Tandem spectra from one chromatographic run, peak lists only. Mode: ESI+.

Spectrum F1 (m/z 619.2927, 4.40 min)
[619.2900,1000]  [589.2835,322]  [117.0111,42]  [361.1564,20]

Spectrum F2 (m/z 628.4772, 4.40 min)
[628.4806,1000]  [177.0905,296]  [355.0692,119]  [371.0996,68]  [415.2310,68]  [611.4188,67]  [341.0153,47]  [267.0007,33]  [429.0852,29]  [133.0660,28]  [223.0707,26]  [485.3408,23]  [445.1255,22]  [611.3864,21]

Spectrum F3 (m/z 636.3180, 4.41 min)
[619.2931,1000]  [589.2783,119]  [636.3199,101]

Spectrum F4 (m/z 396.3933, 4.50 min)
[59.0628,1000]  [149.0229,495]  [396.3939,407]  [379.2109,227]  [261.1508,79]  [101.0592,74]  [249.0766,64]  [379.3061,49]

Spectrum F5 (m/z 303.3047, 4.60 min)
[121.0982,1000]  [93.0752,877]  [95.0841,591]  [81.0750,545]  [77.0415,266]

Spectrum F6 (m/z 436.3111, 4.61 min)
[436.3083,1000]  [376.2869,648]  [394.2953,182]  [374.2719,102]  [419.1677,65]  [149.0191,47]  [392.2643,42]  [419.3321,36]  [419.3080,32]  [394.3128,27]  [98.9743,21]

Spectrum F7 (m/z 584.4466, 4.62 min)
[584.4516,1000]  [177.0899,763]  [196.0419,146]  [371.2221,115]  [195.0297,104]  [524.3538,103]  [133.0636,77]  [567.4417,71]  [549.4194,70]  [507.3193,67]  [371.2061,58]  [89.0620,42]

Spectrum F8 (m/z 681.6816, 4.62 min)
[344.3496,1000]  [681.6821,349]

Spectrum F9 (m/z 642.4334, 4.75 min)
[625.3188,1000]  [513.1964,147]  [509.1868,118]  [512.1893,116]  [625.4028,105]  [621.3071,90]  [569.2546,88]  [453.1229,64]  [568.2534,61]  [624.3166,60]  [642.4263,38]  [569.2758,37]  [279.1161,36]  [456.1216,35]

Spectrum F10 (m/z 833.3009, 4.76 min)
[417.1568,1000]  [770.5255,616]  [219.1752,459]  [704.3800,426]  [491.4688,356]  [648.3449,292]  [184.0756,280]  [816.4962,197]  [770.4920,191]  [355.0709,173]  [815.5870,131]  [644.2869,117]  [196.1304,96]  [429.0826,95]

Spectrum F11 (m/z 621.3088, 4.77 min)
[621.3060,1000]  [509.1829,565]  [565.2454,377]  [453.1210,195]  [335.1768,128]  [279.1140,123]  [223.0517,115]  [271.2054,86]  [433.1519,51]  [397.0587,41]  [215.1427,36]  [297.1239,18]

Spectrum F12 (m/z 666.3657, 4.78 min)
[666.3655,1000]  [621.3073,993]  [509.1808,121]  [565.2435,83]

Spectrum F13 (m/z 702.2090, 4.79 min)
[702.2133,1000]  [355.0690,830]  [644.2938,813]  [371.1011,724]  [445.1167,531]  [429.0925,448]  [643.2783,430]  [341.0200,358]  [667.1761,162]  [223.0651,139]  [281.0481,139]  [266.9933,104]  [297.0798,86]  [463.1310,80]

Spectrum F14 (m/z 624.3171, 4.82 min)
[624.3149,1000]  [568.2533,151]  [512.1911,135]  [511.1886,100]  [567.2530,56]  [455.1277,51]  [510.1879,29]  [456.1288,29]  [272.2065,26]  [336.1769,23]  [224.0532,20]  [281.1207,19]  [338.1831,16]  [280.1171,16]

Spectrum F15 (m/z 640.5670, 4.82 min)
[623.3124,1000]  [511.1898,294]  [567.2521,282]  [510.1873,161]  [566.2493,72]  [455.1268,64]  [454.1250,50]  [622.3110,49]  [336.1795,39]  [337.1830,33]  [280.1173,31]  [223.0515,31]

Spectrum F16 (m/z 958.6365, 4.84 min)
[621.3065,1000]  [958.6391,511]  [565.2431,108]  [509.1817,90]  [338.3400,36]

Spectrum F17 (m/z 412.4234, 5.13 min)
[59.0629,1000]  [412.4232,745]  [395.2709,144]  [293.0004,94]  [395.3870,88]  [395.3534,84]  [232.9815,78]  [352.0393,76]  [175.1309,55]  [87.0444,52]  [217.0185,48]  [100.1137,47]  [395.2504,45]  [117.0897,44]

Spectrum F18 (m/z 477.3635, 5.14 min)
[59.0631,1000]  [417.1559,629]  [335.1771,471]  [361.0849,392]  [460.2752,368]  [195.0322,316]  [223.0497,273]  [416.9257,127]  [279.1095,104]  [417.1793,103]  [380.3363,91]  [213.1601,68]  [460.4692,67]  [363.3244,59]

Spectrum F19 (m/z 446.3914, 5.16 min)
[428.3881,1000]  [405.3192,80]  [428.4199,62]  [411.2969,60]  [413.3603,48]  [411.3341,48]  [346.1910,44]  [165.0933,43]  [342.0114,33]

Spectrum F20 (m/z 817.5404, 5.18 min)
[817.5458,1000]  [688.3932,574]  [632.3306,257]  [744.4597,234]  [219.1740,214]  [576.2686,147]  [800.5151,110]  [163.1119,104]  [470.2269,85]  [526.2904,66]  [179.1049,56]  [582.3539,49]  [697.5332,43]  [757.5249,31]

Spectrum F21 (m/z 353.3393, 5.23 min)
[353.3388,1000]  [293.0099,717]  [232.9816,642]  [250.9958,354]  [69.0705,195]  [311.0112,180]  [285.2718,153]  [146.8719,96]  [311.0414,60]  [319.2924,40]  [195.0364,32]

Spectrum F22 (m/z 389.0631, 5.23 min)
[195.0354,1000]  [116.9679,254]  [371.0520,204]  [389.0630,70]  [134.9781,43]

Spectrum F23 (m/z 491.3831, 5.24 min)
[491.3843,1000]  [59.0626,391]

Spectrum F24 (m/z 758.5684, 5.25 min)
[758.5615,1000]  [698.5262,304]  [184.0724,148]  [639.4510,63]  [697.5257,23]  [515.4603,22]  [503.0894,16]  [638.4550,12]

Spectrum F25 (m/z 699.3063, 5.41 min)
[697.5159,1000]  [184.0737,712]  [654.4360,696]  [664.4852,676]  [119.0854,546]  [675.5230,76]

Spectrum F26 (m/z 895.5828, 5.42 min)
[701.5569,1000]  [184.0732,184]  [895.5846,175]

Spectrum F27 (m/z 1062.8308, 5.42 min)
[723.5378,1000]  [701.5579,983]  [664.4619,219]  [184.0711,110]  [540.4702,67]  [702.5510,56]  [712.5214,38]  [724.5705,32]

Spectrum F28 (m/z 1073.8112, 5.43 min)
[723.5342,1000]  [1073.8060,698]  [664.4608,213]  [540.4691,64]  [724.5369,58]

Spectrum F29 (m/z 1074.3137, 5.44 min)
[723.5385,1000]  [1074.3146,789]  [724.5367,538]  [664.4630,153]  [540.4698,107]  [665.4752,47]

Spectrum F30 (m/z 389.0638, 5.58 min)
[195.0355,1000]  [116.9677,231]  [371.0544,201]  [389.0624,63]  [134.9782,35]

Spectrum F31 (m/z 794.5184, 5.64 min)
[735.4540,1000]  [611.4698,416]  [735.4084,132]  [184.0780,86]  [699.2797,82]  [736.5300,68]  [653.4639,67]  [717.2788,67]  [310.3097,55]  [736.5601,41]  [712.5538,40]  [529.4708,34]  [736.5169,34]  [733.5222,30]

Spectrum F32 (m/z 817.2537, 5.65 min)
[817.2533,1000]  [219.1755,427]  [179.1055,191]  [800.5096,176]  [234.1925,160]  [196.0434,127]  [758.5558,119]  [59.0615,117]  [470.2264,112]  [799.5623,108]  [800.5446,102]  [582.3662,93]  [744.4698,91]  [759.5638,83]

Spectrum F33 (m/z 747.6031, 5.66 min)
[747.5965,1000]  [689.5545,973]  [184.0730,612]  [729.5875,35]

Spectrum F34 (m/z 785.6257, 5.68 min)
[727.5717,1000]  [184.0726,355]  [219.1731,163]  [220.1768,93]  [725.5242,42]  [724.5443,41]  [725.2521,35]  [729.4465,34]

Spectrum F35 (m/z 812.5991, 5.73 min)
[754.5344,1000]  [812.5911,418]  [184.0730,150]  [219.1744,56]

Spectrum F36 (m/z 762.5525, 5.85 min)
[621.4833,1000]  [184.0721,305]  [704.5242,69]  [704.5585,66]  [573.4988,42]  [704.5995,35]  [703.5728,31]  [704.4941,30]

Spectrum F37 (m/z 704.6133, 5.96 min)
[184.0733,1000]  [185.0766,374]  [686.5644,78]  [702.3105,52]  [125.0005,39]

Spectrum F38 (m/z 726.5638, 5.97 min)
[726.5562,1000]  [667.4809,265]  [543.4894,145]  [542.4873,34]  [666.4782,29]

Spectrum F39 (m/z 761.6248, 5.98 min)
[703.5704,1000]  [184.0733,234]  [761.6218,139]

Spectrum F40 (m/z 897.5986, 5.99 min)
[703.5707,1000]  [897.5944,192]  [184.0729,161]

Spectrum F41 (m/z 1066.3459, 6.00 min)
[703.5744,1000]  [725.5519,776]  [1066.3451,664]  [704.5708,512]  [726.5485,304]  [184.0735,199]  [666.4857,147]  [667.4810,44]  [542.4827,38]

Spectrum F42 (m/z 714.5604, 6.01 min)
[703.5708,1000]  [573.4849,492]  [666.4786,399]  [714.5514,354]  [184.0726,348]  [542.4879,203]

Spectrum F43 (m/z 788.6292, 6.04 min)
[647.4976,1000]  [184.0726,685]  [730.5336,421]

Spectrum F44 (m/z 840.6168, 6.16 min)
[782.5674,1000]  [840.6171,231]  [184.0732,115]

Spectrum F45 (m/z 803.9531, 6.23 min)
[783.5679,1000]  [782.5643,896]  [184.0733,675]  [784.5723,136]  [185.0772,51]  [745.5455,32]

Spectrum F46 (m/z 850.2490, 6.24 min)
[850.2490,1000]  [371.1005,381]  [355.0700,346]  [445.1187,142]  [429.0845,135]  [815.1932,103]  [503.1040,95]  [519.1383,86]  [341.0139,79]  [281.0525,53]  [815.2221,51]  [577.1362,48]  [223.0661,42]  [267.0056,39]

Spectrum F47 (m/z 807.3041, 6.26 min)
[184.0729,1000]  [185.0762,154]  [125.0002,50]  [804.9799,42]

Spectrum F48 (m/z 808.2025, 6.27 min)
[184.0730,1000]  [185.0763,189]  [125.0001,39]

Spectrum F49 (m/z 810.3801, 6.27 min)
[184.0729,1000]  [185.0759,295]  [186.0772,230]  [187.0805,43]  [807.5604,36]  [124.9993,31]

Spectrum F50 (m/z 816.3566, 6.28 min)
[807.5681,1000]  [808.5717,636]  [806.5657,619]  [184.0727,313]  [782.5624,183]  [758.5651,57]  [809.5726,49]

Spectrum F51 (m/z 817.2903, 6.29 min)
[808.5714,1000]  [184.0725,938]  [783.5673,790]  [807.5713,770]  [809.5729,602]  [782.5629,592]  [806.5630,454]  [784.5709,438]  [810.5791,283]  [759.5646,240]  [758.5616,173]  [185.0766,107]  [645.4775,68]  [769.4786,60]

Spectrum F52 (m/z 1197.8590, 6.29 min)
[806.5656,1000]  [782.5627,541]  [807.5676,527]  [783.5674,246]  [184.0730,80]  [1197.8440,45]  [805.5508,32]

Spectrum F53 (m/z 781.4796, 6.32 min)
[184.0731,1000]  [758.5649,295]  [760.5747,214]  [722.4752,178]  [759.5688,163]  [761.5786,148]  [598.4867,111]  [762.5827,59]  [597.4873,58]  [721.4797,58]  [185.0764,44]  [745.4731,44]  [576.5058,39]  [621.4796,33]

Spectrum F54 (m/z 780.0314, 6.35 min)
[759.5710,1000]  [758.5669,760]  [184.0732,509]  [760.5734,402]  [185.0765,60]

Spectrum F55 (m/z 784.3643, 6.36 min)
[184.0731,1000]  [185.0762,275]  [186.0775,85]  [782.0570,34]

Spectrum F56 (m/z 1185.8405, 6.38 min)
[782.5693,1000]  [806.5675,953]  [807.5699,457]  [758.5674,421]  [783.5756,412]  [759.5665,226]  [184.0727,195]  [832.5761,155]  [1185.8477,128]  [830.5526,105]  [804.5317,104]  [780.5326,76]  [1185.8279,65]  [808.5645,64]

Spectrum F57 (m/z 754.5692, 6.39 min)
[754.5691,1000]  [184.0726,414]  [732.5530,302]  [733.5558,197]  [185.0725,14]  [695.4541,13]

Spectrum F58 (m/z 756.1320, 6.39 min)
[184.0731,1000]  [732.5572,50]

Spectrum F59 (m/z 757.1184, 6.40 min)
[184.0731,1000]  [185.0778,73]  [125.0008,41]  [86.0973,32]  [755.5295,32]

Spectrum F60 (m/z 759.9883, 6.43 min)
[184.0724,1000]  [185.0753,369]  [124.9998,82]  [757.1317,79]  [86.0979,37]

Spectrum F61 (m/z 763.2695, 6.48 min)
[184.0728,1000]  [185.0754,432]  [186.0776,429]  [187.0793,224]  [747.5598,115]  [758.5511,58]  [188.0832,58]  [124.9994,49]  [718.5984,34]  [87.0990,31]

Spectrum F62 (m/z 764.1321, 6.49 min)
[623.5008,1000]  [579.5290,114]  [184.0721,103]  [186.0772,45]  [185.0759,44]

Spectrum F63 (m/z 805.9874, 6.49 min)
[785.5818,1000]  [184.0730,931]  [784.5778,897]  [786.5859,226]  [759.5674,89]  [758.5683,70]  [783.5720,53]  [185.0756,52]  [760.5717,49]  [622.4814,43]  [746.4794,37]

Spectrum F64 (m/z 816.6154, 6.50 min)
[758.5656,1000]  [816.6071,229]  [184.0730,149]

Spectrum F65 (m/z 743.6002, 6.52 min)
[743.5995,1000]  [184.0728,343]  [602.5163,113]  [725.5900,11]

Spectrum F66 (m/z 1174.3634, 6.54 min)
[758.5613,1000]  [784.5798,638]  [782.5647,606]  [806.5613,490]  [808.5785,485]  [1174.3470,290]  [759.5682,212]  [184.0727,184]  [780.5424,171]  [746.5646,161]  [783.5706,126]  [785.5803,114]  [781.5577,102]  [809.5792,91]

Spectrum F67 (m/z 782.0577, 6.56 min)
[184.0730,1000]  [760.5765,198]  [759.5699,175]  [761.5757,103]  [758.5653,92]  [762.5770,33]

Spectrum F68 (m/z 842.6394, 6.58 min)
[784.5809,1000]  [842.6320,165]  [184.0728,116]

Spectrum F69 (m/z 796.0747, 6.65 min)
[184.0730,1000]  [766.5704,633]  [784.5782,601]  [785.5829,485]  [796.0755,142]  [790.5657,80]  [623.4951,72]  [747.4788,71]  [185.0775,44]  [624.4996,42]  [786.5889,36]  [787.5788,34]  [748.4880,32]

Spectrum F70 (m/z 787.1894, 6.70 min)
[184.0729,1000]  [784.5803,325]  [772.5803,306]  [185.0758,227]  [186.0770,92]  [124.9998,30]

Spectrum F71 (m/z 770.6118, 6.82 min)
[184.0736,1000]  [761.5876,513]  [762.5896,450]  [760.5842,249]  [185.0767,224]  [763.5916,140]  [186.0780,77]

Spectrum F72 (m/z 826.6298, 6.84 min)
[768.5854,1000]  [826.6420,406]  [184.0728,164]

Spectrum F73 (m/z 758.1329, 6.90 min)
[184.0730,1000]

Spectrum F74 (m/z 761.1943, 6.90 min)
[184.0725,1000]  [185.0755,57]  [125.0000,51]  [758.1342,33]

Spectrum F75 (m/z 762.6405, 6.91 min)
[184.0727,1000]  [185.0758,488]  [186.0774,208]  [760.1382,80]  [124.9997,34]

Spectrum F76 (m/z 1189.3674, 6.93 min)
[760.5787,1000]  [1189.3669,752]  [810.5945,496]  [834.5930,458]  [761.5892,439]  [782.5616,420]  [786.5995,385]  [784.5826,341]  [184.0733,244]  [783.5670,197]  [811.6039,187]  [762.5761,181]  [808.5734,164]  [856.5836,140]

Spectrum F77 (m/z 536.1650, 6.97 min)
[536.1644,1000]  [281.0520,755]  [503.1089,368]  [519.1421,231]  [415.0336,224]  [299.0644,156]  [341.0158,107]  [326.9702,100]  [147.0636,73]  [221.0822,59]  [149.0449,55]  [223.0596,54]  [344.9848,35]  [326.9565,34]

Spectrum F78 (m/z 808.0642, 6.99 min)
[787.6016,1000]  [786.5981,734]  [184.0734,624]  [788.6025,439]  [185.0762,70]

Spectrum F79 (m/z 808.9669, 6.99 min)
[184.0729,1000]  [787.5958,910]  [788.6013,896]  [749.5057,409]  [786.5975,361]  [789.6066,340]  [625.5150,310]  [185.0753,105]  [603.5330,98]

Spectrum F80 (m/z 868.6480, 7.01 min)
[810.5988,1000]  [868.6465,171]  [184.0727,110]

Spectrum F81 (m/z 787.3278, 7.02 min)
[184.0726,1000]  [185.0756,174]  [124.9999,59]  [785.0716,46]

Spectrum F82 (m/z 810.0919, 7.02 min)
[184.0729,1000]  [807.9904,32]

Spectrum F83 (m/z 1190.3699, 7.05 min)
[786.5983,1000]  [808.5812,675]  [1190.3761,354]  [810.5963,301]  [787.5984,208]  [760.5759,143]  [184.0732,98]  [774.6000,80]  [788.6075,75]  [834.5961,69]  [784.5821,65]  [811.6003,63]  [809.5789,61]  [783.5756,43]

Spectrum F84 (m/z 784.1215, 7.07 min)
[184.0727,1000]  [185.0770,39]  [762.5765,32]  [761.5828,32]

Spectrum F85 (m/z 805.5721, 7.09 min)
[805.5728,1000]  [786.5973,179]  [184.0731,113]  [502.3274,83]  [787.6052,58]  [506.3587,56]  [783.5767,53]  [603.5355,45]  [663.4476,37]  [782.5605,22]  [765.4529,20]  [746.5399,19]  [782.5979,18]  [765.4828,16]

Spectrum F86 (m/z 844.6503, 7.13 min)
[786.5971,1000]  [844.6470,168]  [184.0732,108]

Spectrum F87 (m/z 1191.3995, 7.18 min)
[786.5955,1000]  [810.5937,462]  [787.6010,234]  [1191.3821,157]  [808.5800,113]  [809.5840,104]  [184.0732,71]  [811.5981,50]  [774.5952,50]  [788.6018,48]  [775.6035,42]

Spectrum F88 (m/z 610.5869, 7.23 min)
[610.5854,1000]  [59.0630,193]  [575.4893,107]  [534.5227,55]  [264.2719,29]  [339.2762,15]  [312.2578,15]  [338.2774,14]  [313.2707,12]  [516.5175,12]  [608.6357,9]  [593.4913,9]  [311.2648,8]  [574.5018,7]

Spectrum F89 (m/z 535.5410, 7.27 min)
[265.2715,1000]  [264.2678,917]  [517.5169,266]  [282.2789,147]  [283.2849,129]  [253.2717,110]  [252.2690,110]  [505.5121,69]  [533.8085,41]

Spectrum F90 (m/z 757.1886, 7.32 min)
[184.0717,1000]  [615.5579,180]  [739.6242,66]  [363.2798,42]  [185.0746,41]  [394.3009,38]  [362.2710,37]  [614.5486,30]

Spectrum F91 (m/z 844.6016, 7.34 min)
[786.5969,1000]  [184.0730,124]

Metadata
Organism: Homo sapiens
Study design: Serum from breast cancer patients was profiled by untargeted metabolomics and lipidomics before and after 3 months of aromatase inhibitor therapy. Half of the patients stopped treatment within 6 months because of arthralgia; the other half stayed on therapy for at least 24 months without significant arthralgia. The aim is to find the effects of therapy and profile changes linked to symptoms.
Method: positive mode
Material: serum
Treatment: before aromatase inhibitor therapy
Clinical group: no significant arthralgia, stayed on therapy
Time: baseline
Title: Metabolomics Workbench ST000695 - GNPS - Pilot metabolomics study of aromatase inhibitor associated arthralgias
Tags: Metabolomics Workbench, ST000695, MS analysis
